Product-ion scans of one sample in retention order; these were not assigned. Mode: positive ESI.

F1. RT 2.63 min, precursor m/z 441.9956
VS [> 60 %]	110.0679	231.1179
S [25–60 %]	84.0413	129.0978	246.1580	251.1484
M [5–25 %]	70.0630	86.0942	112.0832	115.0827	155.0873	183.1072	183.1434	226.1490	229.1109	254.1559	266.1194	382.2493

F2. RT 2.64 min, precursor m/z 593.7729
VS [> 60 %]	287.1425	450.2343
S [25–60 %]	120.0767	276.1268	277.1112	304.1684	433.2084
M [5–25 %]	166.0816	245.1219	286.1443	288.1454	294.1372	322.1791	415.1979	416.1827	432.2243	451.2364	580.2731

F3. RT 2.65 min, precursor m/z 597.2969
VS [> 60 %]	597.2967
M [5–25 %]	120.0764	276.1258	277.1109	287.1418	304.1678	433.2070	450.2326	451.2351
W [≤ 5 %]	245.1209	286.1430	288.1444	294.1362	322.1779	415.1963	416.1827	432.2228	434.2098

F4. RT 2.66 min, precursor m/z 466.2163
VS [> 60 %]	143.1130
S [25–60 %]	171.1071	216.0589	237.0796	262.0632
M [5–25 %]	86.0933	87.0521	136.0709	144.1161	165.0493	182.0752	191.0754	233.0848	250.1112	263.0668	279.0893	286.1313	296.1153

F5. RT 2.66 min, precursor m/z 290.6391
VS [> 60 %]	120.0764
M [5–25 %]	70.0628	84.0776	103.0503	112.0824	121.0801	129.0976
W [≤ 5 %]	84.0423	91.0515	93.0663	104.0506	130.0812	140.0757	147.1086	166.0812	240.1262	244.1597	287.1427

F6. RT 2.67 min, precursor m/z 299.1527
VS [> 60 %]	120.0767
M [5–25 %]	70.0630	103.0507	112.0830	121.0796	157.1033	287.1423
W [≤ 5 %]	84.0417	93.0667	98.0569	115.0828	140.0771	166.0809	185.0980	228.0952	245.1214	286.1429	288.1450

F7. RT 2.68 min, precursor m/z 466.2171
VS [> 60 %]	143.1130
S [25–60 %]	136.0710	171.1076	216.0590	237.0798	262.0634
M [5–25 %]	86.0934	87.0521	144.1161	165.0493	182.0755	191.0758	233.0858	250.1113	263.0671	279.0894	286.1321	296.1155

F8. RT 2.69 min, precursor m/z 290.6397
VS [> 60 %]	120.0766
S [25–60 %]	70.0634	84.0781	129.0973
M [5–25 %]	103.0498	104.0519	112.0819	121.0807	130.0827	147.1089	240.1266	244.1606	258.1395	288.1944
W [≤ 5 %]	110.0670	168.1053	175.1099	271.1715

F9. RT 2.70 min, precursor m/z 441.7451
VS [> 60 %]	110.0675	231.1179
S [25–60 %]	70.0631	84.0412	115.0830	129.0980	183.1078	251.1489
M [5–25 %]	118.0824	120.0773	183.1436	229.1130	232.1220	238.1590	246.1563	254.1551	271.1823	365.2195

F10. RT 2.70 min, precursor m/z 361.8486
VS [> 60 %]	110.0678
S [25–60 %]	84.0420	120.0769	129.0976	130.0448	176.1143	217.1280
M [5–25 %]	70.0623	84.0776	86.0931	127.0820	136.0708	181.0564	198.0816	221.1348	226.0761	226.1113	289.1544

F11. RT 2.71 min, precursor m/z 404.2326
VS [> 60 %]	110.0676	173.1234
S [25–60 %]	86.0938	129.0611	129.0983	166.0557	237.1277	267.1015	288.1955
M [5–25 %]	102.0522	128.1039	159.0871	175.1135	209.1325	220.1024	239.1068	258.1389	366.1687

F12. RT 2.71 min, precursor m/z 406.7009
VS [> 60 %]	110.0676	129.0978	173.1239
S [25–60 %]	86.0936	166.0554	220.1022	237.1277	239.1092	267.1012
M [5–25 %]	84.0776	120.0766	128.1024	129.0620	164.1157	209.1335	366.1648	372.2157	378.1289

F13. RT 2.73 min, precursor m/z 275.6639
VS [> 60 %]	136.0713
S [25–60 %]	185.0980	239.1436
M [5–25 %]	70.0635	72.0787	86.0937	91.0513	107.0461	112.0832	115.0832	119.0456	120.0771	137.0747	143.0769	180.0970	197.1220	240.1448
W [≤ 5 %]	256.1694

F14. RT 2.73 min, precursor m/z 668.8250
VS [> 60 %]	120.0768	129.0981	166.0817	216.0921	244.1223
S [25–60 %]	105.0624	253.1122
M [5–25 %]	84.0783	101.0677	147.0717	181.0553	199.0657	207.1063	233.1218	242.1801	257.1174	329.1747	504.2316

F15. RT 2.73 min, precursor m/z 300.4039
VS [> 60 %]	110.0676	120.0769
S [25–60 %]	207.1187	211.1133	228.1390
M [5–25 %]	70.0631	86.0934	103.0511	111.0708	112.0831	121.0805	162.0984	169.0954	185.0986	212.1172	217.1020	235.1140	286.1561

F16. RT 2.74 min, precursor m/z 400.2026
VS [> 60 %]	110.0674	207.1171
S [25–60 %]	120.0773	129.0981	211.1131	228.1387	235.1132	286.1567	365.1948
M [5–25 %]	70.0631	86.0940	166.0567	166.0814	169.1019	212.1134	223.1476	300.1542	337.2010

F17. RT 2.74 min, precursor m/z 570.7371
VS [> 60 %]	120.0772	188.0655
S [25–60 %]	84.0415	101.0679	102.0519	129.0625	129.0981	159.0859	167.0779	195.0716	205.0924	213.0811	226.1125	241.0755	292.1201	304.1540	372.2159	451.2186

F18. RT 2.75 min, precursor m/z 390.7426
VS [> 60 %]	226.1124	258.1381	372.2148
S [25–60 %]	86.0936	115.0830	129.0983	169.1284	185.1599	198.1185	257.1542	275.1639
M [5–25 %]	70.0629	72.0784	130.0824	147.1084	197.1227	337.1778	373.2180

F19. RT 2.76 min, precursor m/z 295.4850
VS [> 60 %]	110.0681	120.0767	129.0984
S [25–60 %]	84.0780	176.1124
M [5–25 %]	70.0626	83.0571	84.0413	86.0932	103.0503	121.0805	130.1009	139.0465	166.0568	181.0555	207.1462	226.1128	263.1299

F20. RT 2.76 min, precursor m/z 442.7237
VS [> 60 %]	110.0676	129.0983
S [25–60 %]	70.0634	86.0937	136.0726	226.1116	227.0989	231.1176	263.1320	324.1479
M [5–25 %]	84.0415	84.0770	102.0519	126.0522	176.1137	199.1036	235.1108	357.2137

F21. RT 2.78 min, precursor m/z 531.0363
VS [> 60 %]	110.0679	226.1125	231.1180	519.3014
S [25–60 %]	102.0517	136.0348	148.0564	185.0509	203.0604	228.0446	245.0707	251.1486	262.0964	355.1531	422.2514	431.9171	488.7890	491.3081

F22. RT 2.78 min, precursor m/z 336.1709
VS [> 60 %]	136.0713
S [25–60 %]	165.0504	275.1437	292.1689
M [5–25 %]	70.0633	86.0932	91.0506	112.0838	119.0444	123.0396	137.0745	147.0398	157.1039	182.0761	188.1023	233.1227	293.1711	320.1642

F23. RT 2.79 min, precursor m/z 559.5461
VS [> 60 %]	110.0677	519.3011
S [25–60 %]	102.0531	129.0974	133.0560	136.0708	223.1480	226.1124	231.1177	244.0858	245.1069	246.1094	251.1456	355.1529	361.1882	376.1807	549.6366	549.9662

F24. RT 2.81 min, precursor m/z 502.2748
VS [> 60 %]	242.1437	243.1280
S [25–60 %]	197.1233	215.1333	260.1538
M [5–25 %]	84.0418	86.0938	101.0678	102.0519	129.0619	132.0979	147.0720	240.0918	244.1310	258.1018	354.1574	371.1834	372.1699

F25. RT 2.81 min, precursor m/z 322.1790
VS [> 60 %]	110.0679	120.0772	175.1141	322.1792
S [25–60 %]	70.0632	112.0834	207.1183	235.1127	305.1538
M [5–25 %]	116.0675	158.0886	162.0980	166.0568	166.0808	217.1033	246.1062	262.1490	263.1320

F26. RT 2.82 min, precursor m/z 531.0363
VS [> 60 %]	110.0676	226.1127	231.1180	519.3008
S [25–60 %]	86.0937	115.0828	136.0353	148.0556	185.0508	203.0608	228.0441	245.0701	251.1489	262.0969	355.1518	431.9175	488.7895	491.3066

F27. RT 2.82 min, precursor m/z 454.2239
VS [> 60 %]	110.0677	266.1172	323.1386	436.2187
S [25–60 %]	129.0980	155.0881	229.1115	305.1267	408.2233	437.2213
M [5–25 %]	70.0631	84.0418	115.0829	118.0823	120.0772	183.1075	226.1142	249.0926

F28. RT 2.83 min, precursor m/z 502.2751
VS [> 60 %]	242.1438	243.1280
S [25–60 %]	86.0938	132.0979	197.1231	215.1333
M [5–25 %]	84.0417	101.0677	102.0518	129.0621	147.0720	240.0917	244.1310	258.1019	260.1541	354.1571	371.1837	372.1702

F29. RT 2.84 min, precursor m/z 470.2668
VS [> 60 %]	110.0680	120.0772	231.1181
S [25–60 %]	70.0632	84.0424	129.0982	143.0776	226.1129	251.1493
M [5–25 %]	115.0835	132.0978	166.0814	183.1437	191.0797	226.1505	246.1575	365.2202	382.2469

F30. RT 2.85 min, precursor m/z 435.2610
VS [> 60 %]	288.1960	435.2590
S [25–60 %]	175.1144	253.1604	305.1527
M [5–25 %]	86.0935	110.0671	112.0839	115.0825	120.0768	129.0979	136.0712	185.0964	187.1044	211.1382	229.1519	271.1704	289.1990

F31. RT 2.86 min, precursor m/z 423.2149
VS [> 60 %]	136.0719
M [5–25 %]	119.0459	132.0982	137.0753	147.0400	181.0928	197.1239	202.0816	242.1443	243.1290
W [≤ 5 %]	84.0420	91.0518	164.0666	182.0959	258.0702	260.1543	275.0963	292.1226

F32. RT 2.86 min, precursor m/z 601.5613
VS [> 60 %]	129.0986
S [25–60 %]	226.1495
M [5–25 %]	84.0783	110.0683	130.1009	136.0717	157.0933	216.1287	217.1296	231.1184	266.1549	310.1692	315.1945	407.2201	601.5609
W [≤ 5 %]	227.1516	297.1852	326.1652

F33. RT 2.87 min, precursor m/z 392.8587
VS [> 60 %]	110.0681	129.0986
S [25–60 %]	226.1497	310.1688	377.1845
M [5–25 %]	70.0633	84.0785	120.0776	136.0718	155.0883	217.1275	226.1238	240.1231	248.1444	266.1548	274.1475	286.1440	341.1732

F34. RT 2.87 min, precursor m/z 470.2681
VS [> 60 %]	136.0718
M [5–25 %]	119.0456	129.0985	132.0979	137.0750	147.0398	169.1290	181.0928	197.1236	203.1342	231.1180	239.1445	240.1285	268.1606	292.1227	399.2513
W [≤ 5 %]	86.0941	110.0683

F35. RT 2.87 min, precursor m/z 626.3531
VS [> 60 %]	302.1276
S [25–60 %]	228.1288
M [5–25 %]	155.0773	303.1304	327.1964	401.1950	623.0164
W [≤ 5 %]	70.0634	86.0935	110.0676	129.0984	183.1079	200.1345	205.0769	211.1035	229.1307	519.3035	549.9658

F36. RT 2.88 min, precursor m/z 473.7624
VS [> 60 %]	136.0723
M [5–25 %]	119.0460	129.0990	132.0986	137.0753	147.0405	169.1297	181.0934	197.1237	203.1349	239.1456	240.1296	268.1610	292.1238	399.2522
W [≤ 5 %]	84.0785	86.0943	91.0516

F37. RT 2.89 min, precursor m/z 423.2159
VS [> 60 %]	136.0723
M [5–25 %]	119.0460	132.0986	137.0754	147.0403	181.0932	197.1242	202.0816	242.1448	243.1298
W [≤ 5 %]	84.0420	86.0942	91.0518	182.0958	258.0712	275.0969	292.1237

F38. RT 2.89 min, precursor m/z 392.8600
VS [> 60 %]	110.0685	129.0991
S [25–60 %]	241.1240	286.1453	371.2325
M [5–25 %]	70.0637	84.0423	84.0787	86.0942	102.0520	132.0991	136.0721	226.1498	258.1503	266.1554	269.1191	310.1689	377.1859

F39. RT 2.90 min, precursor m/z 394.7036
VS [> 60 %]	110.0685	129.0992
S [25–60 %]	84.0787	241.1241	258.1509	286.1450	371.2340
M [5–25 %]	70.0640	84.0423	86.0944	102.0522	132.0988	136.0722	197.1241	226.1501	269.1191	310.1700	377.1859

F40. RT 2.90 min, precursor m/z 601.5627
VS [> 60 %]	129.0990
S [25–60 %]	226.1504
M [5–25 %]	70.0637	84.0789	104.0501	110.0682	130.1019	136.0722	157.0936	173.0886	201.0827	216.1296	217.1300	227.1527	231.1192	266.1564	310.1702	407.2213

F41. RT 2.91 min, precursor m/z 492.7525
VS [> 60 %]	136.0724	185.1609	227.1094
S [25–60 %]	86.0942	165.0508	185.0885	244.1357	357.2178	366.1589	456.2839
M [5–25 %]	72.0791	157.0941	182.0778	202.1140	213.1547	269.1074	340.1910	379.2019

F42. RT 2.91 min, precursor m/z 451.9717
VS [> 60 %]	129.0991
S [25–60 %]	104.0502	110.0681	136.0721	155.0785	226.1505	231.1194
M [5–25 %]	70.0637	84.0785	102.0522	120.0775	127.0837	173.0884	175.0863	266.1566	310.1701	314.1126	407.2205

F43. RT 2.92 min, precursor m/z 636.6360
VS [> 60 %]	110.0679	129.0992	148.0572	201.1015	229.0961	258.1034	259.0886	350.1648
S [25–60 %]	84.0424	101.0685	130.0469	241.0786	355.1187	373.1290	409.2123	437.2054	508.2435	511.2455

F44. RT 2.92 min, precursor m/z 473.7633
VS [> 60 %]	173.1249	372.2174
S [25–60 %]	129.0992	216.0936	226.1137	258.1404
M [5–25 %]	86.0943	115.0839	136.0720	169.1297	174.1276	198.1198	201.1194	216.1298	257.1555	275.1664	337.1808	373.2209

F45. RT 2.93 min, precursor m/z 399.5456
VS [> 60 %]	129.0990
M [5–25 %]	70.0634	84.0789	110.0688	120.0779	130.1021	216.1298	217.1307	226.1501	231.1194	266.1563	310.1699
W [≤ 5 %]	72.0793	103.0513	130.0468	155.0880	186.1241	240.1281

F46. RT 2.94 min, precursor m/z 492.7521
VS [> 60 %]	136.0723	185.1609	227.1097
S [25–60 %]	72.0792	86.0941	185.0888	244.1359	357.2180	366.1596	456.2839
M [5–25 %]	70.0635	157.0938	165.0509	182.0772	202.1150	269.1071	340.1907	379.2019

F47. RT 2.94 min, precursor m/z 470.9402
VS [> 60 %]	173.1246	372.2170
S [25–60 %]	129.0991	226.1141	258.1400
M [5–25 %]	84.0788	86.0942	115.0840	169.1304	174.1275	198.1192	201.1193	216.0931	216.1296	257.1554	275.1655	337.1806	373.2205

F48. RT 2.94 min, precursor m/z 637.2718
VS [> 60 %]	350.1644
S [25–60 %]	185.0882	217.0775	253.1134
M [5–25 %]	157.0935	169.0934	189.0832	288.1135	312.1132	332.1541	351.1676	421.2002	637.2706
W [≤ 5 %]	70.0634	141.0989	166.0824	256.1237	385.1648

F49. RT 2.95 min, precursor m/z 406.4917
VS [> 60 %]	84.0789	120.0778	129.0992
S [25–60 %]	86.0941
M [5–25 %]	103.0512	110.0689	121.0808	130.1016	132.0985	136.0724	152.1388	197.1607	216.0934	240.1301	268.1344	275.1453	355.1657	372.1921

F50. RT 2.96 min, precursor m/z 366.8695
VS [> 60 %]	129.0992
S [25–60 %]	84.0788	125.0680	159.0882	244.1603	256.1396	284.1340
M [5–25 %]	70.0635	86.0942	127.0833	130.0622	130.0827	147.1092	181.0934	272.1704	285.1370	354.2065	355.1916

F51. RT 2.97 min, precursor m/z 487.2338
VS [> 60 %]	136.0724
M [5–25 %]	119.0461	120.0779	129.0991	137.0755	147.0405	165.0507	181.0931	182.0780	226.1140	239.1453	240.1296	292.1239	293.1085	390.1585	404.2219	407.1851
W [≤ 5 %]	198.1199

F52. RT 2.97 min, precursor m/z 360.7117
VS [> 60 %]	129.0990
S [25–60 %]	230.1452	329.2122
M [5–25 %]	70.0638	84.0786	130.1013	136.0720	165.0509	181.1296	210.1557	212.1346	254.1447	256.1609	270.1759	279.1279	294.1753	311.2014
W [≤ 5 %]	238.1509

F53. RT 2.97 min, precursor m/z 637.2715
VS [> 60 %]	350.1641
S [25–60 %]	185.0878	217.0775	253.1133
M [5–25 %]	70.0633	141.0994	157.0936	166.0831	169.0938	189.0829	288.1133	312.1111	332.1530	351.1676	385.1653	421.2006
W [≤ 5 %]	171.0729	218.0791

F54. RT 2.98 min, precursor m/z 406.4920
VS [> 60 %]	129.0991
S [25–60 %]	84.0784	86.0945	120.0775
M [5–25 %]	110.0686	130.1019	132.0981	136.0735	158.0891	183.1461	186.0841	186.1242	197.1604	216.0932	217.1158	240.1309	268.1338	355.1659

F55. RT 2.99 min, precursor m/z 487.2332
VS [> 60 %]	136.0722
M [5–25 %]	119.0461	120.0777	129.0989	137.0755	147.0407	165.0506	181.0933	182.0775	226.1139	239.1452	240.1298	292.1235	293.1094	390.1581	404.2213	407.1847
W [≤ 5 %]	91.0519

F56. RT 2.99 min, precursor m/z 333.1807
VS [> 60 %]	110.0683	129.0986
S [25–60 %]	86.0942	176.1141	263.1336
M [5–25 %]	70.0638	84.0418	84.0789	120.0778	166.0573	181.0564	198.0828	209.0881	226.0784	226.1134	234.1181	235.1136	251.1453

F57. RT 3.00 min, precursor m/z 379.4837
VS [> 60 %]	129.0985	253.1609
S [25–60 %]	84.0420	84.0785	86.0943	130.0465	136.0718	270.1872
M [5–25 %]	70.0634	102.0519	115.0828	148.0565	183.1454	185.0986	211.1405	225.1661	242.1808	254.1635

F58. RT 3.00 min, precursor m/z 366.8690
VS [> 60 %]	136.0725
S [25–60 %]	86.0937	110.0683	129.0992	179.0662	193.0935	196.0928
M [5–25 %]	84.0787	120.0776	132.0764	137.0562	137.0759	147.0391	159.0877	231.1195	253.1121	256.1417	284.1339

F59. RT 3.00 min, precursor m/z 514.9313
VS [> 60 %]	129.0995	130.0464	136.0721
S [25–60 %]	84.0787	147.0728	158.0897	183.1441	186.0829	226.1143	229.1490	299.2009
M [5–25 %]	70.0630	84.0416	155.1152	193.0946	285.1498	480.2082	497.2361

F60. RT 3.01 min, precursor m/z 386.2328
VS [> 60 %]	86.0942	129.0629	175.1150
S [25–60 %]	84.0426	102.0526	147.0721	158.0889	197.1242	214.1511	215.1351	240.0925	258.1040	271.1714	288.1979
M [5–25 %]	116.0676	156.1093	196.1413	199.1766

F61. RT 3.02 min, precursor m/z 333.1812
VS [> 60 %]	110.0687	129.0993
S [25–60 %]	70.0643	86.0939	120.0774	176.1149	263.1349
M [5–25 %]	83.0582	84.0423	84.0781	111.0705	166.0589	181.0570	198.0833	226.0779	226.1131	235.1143	244.1222

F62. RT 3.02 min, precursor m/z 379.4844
VS [> 60 %]	129.0992	253.1615
S [25–60 %]	84.0424	84.0789	86.0942	130.0462	136.0722	270.1890
M [5–25 %]	70.0637	102.0530	115.0841	120.0775	148.0576	185.0992	193.1306	225.1667	231.1166	254.1616

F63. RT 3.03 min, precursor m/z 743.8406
VS [> 60 %]	212.0984	586.2721	586.7740
S [25–60 %]	184.1046	480.7255
M [5–25 %]	86.0944	167.0784	183.1458	203.0620	213.1016	309.1506	316.1452	477.2208	481.2281	587.2753	642.8145	693.2909	743.8401

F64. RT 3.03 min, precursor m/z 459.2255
VS [> 60 %]	129.0988	136.0722	253.1611
S [25–60 %]	84.0785	110.0683
M [5–25 %]	70.0637	84.0413	86.0937	115.0831	165.0509	185.0980	197.1245	223.1498	251.1447	270.1857	292.1616	340.1803	400.2965

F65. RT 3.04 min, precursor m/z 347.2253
VS [> 60 %]	129.0995	253.1617
S [25–60 %]	84.0790	86.0944	136.0728	270.1880
M [5–25 %]	70.0638	84.0426	112.0837	115.0842	132.0986	138.1244	183.1456	185.1000	193.1305	211.1403	225.1667	254.1637

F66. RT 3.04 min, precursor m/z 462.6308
VS [> 60 %]	129.0992	253.1615
S [25–60 %]	84.0789	136.0726	270.1876	400.2963
M [5–25 %]	70.0637	86.0945	115.0843	132.0990	193.1300	225.1667	226.1143	254.1645	292.1612	320.2310	340.1812	376.2478

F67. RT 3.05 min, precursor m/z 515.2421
VS [> 60 %]	136.0727
S [25–60 %]	249.1556
M [5–25 %]	86.0946	137.0758	182.0777	193.0937	239.0979	250.1586	277.1489
W [≤ 5 %]	119.0462	129.0992	130.0470	147.0736	165.0508	169.1288	171.1086	197.1240	240.1025

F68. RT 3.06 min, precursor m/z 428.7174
VS [> 60 %]	155.0787	284.1188
S [25–60 %]	127.0838	141.0991	157.0943	186.1199
M [5–25 %]	86.0939	102.0522	120.0776	129.0983	130.0474	148.0574	169.0944	227.0993	256.1253	285.1218	369.2057	397.2038

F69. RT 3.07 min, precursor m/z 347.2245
VS [> 60 %]	129.0993	253.1611
S [25–60 %]	84.0787	86.0944	136.0722	270.1873
M [5–25 %]	70.0636	84.0425	112.0845	115.0842	132.0992	138.1248	183.1452	185.0997	193.1294	211.1402	225.1664	254.1628

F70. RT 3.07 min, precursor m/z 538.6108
VS [> 60 %]	129.0992	136.0719	200.0986	201.0829	299.2018
S [25–60 %]	84.0426	84.0787	101.0687	183.1450	200.1350	233.1239	281.1919	396.2539	480.2104	497.2371	528.2759	528.7764
M [5–25 %]	70.0634

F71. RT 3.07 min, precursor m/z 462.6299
VS [> 60 %]	129.0992	229.1501	253.1610
S [25–60 %]	84.0788	136.0724	157.0943	205.0967	270.1874
M [5–25 %]	70.0636	86.0939	115.0840	132.0992	173.1241	183.1457	193.1299	225.1658	340.1818	400.2967

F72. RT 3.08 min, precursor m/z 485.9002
VS [> 60 %]	129.0992
S [25–60 %]	130.0469	136.0725	147.0729	155.0780	215.1350	272.1554
M [5–25 %]	70.0633	84.0422	84.0791	86.0941	101.0683	127.0835	141.0993	169.0938	185.1606	240.1295	439.7380

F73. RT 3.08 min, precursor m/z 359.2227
VS [> 60 %]	86.0945	155.1143	200.1348
S [25–60 %]	136.0733	141.0995	183.1092
M [5–25 %]	84.0791	98.0210	110.0201	110.0673	113.1038	129.0989	130.0455	132.0983	138.0885	156.1192	166.0832	171.1085

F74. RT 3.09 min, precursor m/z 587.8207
VS [> 60 %]	226.1146	231.1199	355.1549	519.3064	549.6364	549.9702
S [25–60 %]	86.0944	102.0525	110.0686	244.0882	294.1397	422.2560	431.9224	488.7918	491.3116	506.9570	550.3049	582.9922

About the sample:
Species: Mus musculus
Acquired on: impact
This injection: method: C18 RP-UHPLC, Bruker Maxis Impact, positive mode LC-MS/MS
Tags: GNPS, Metabolomics, mus musculus
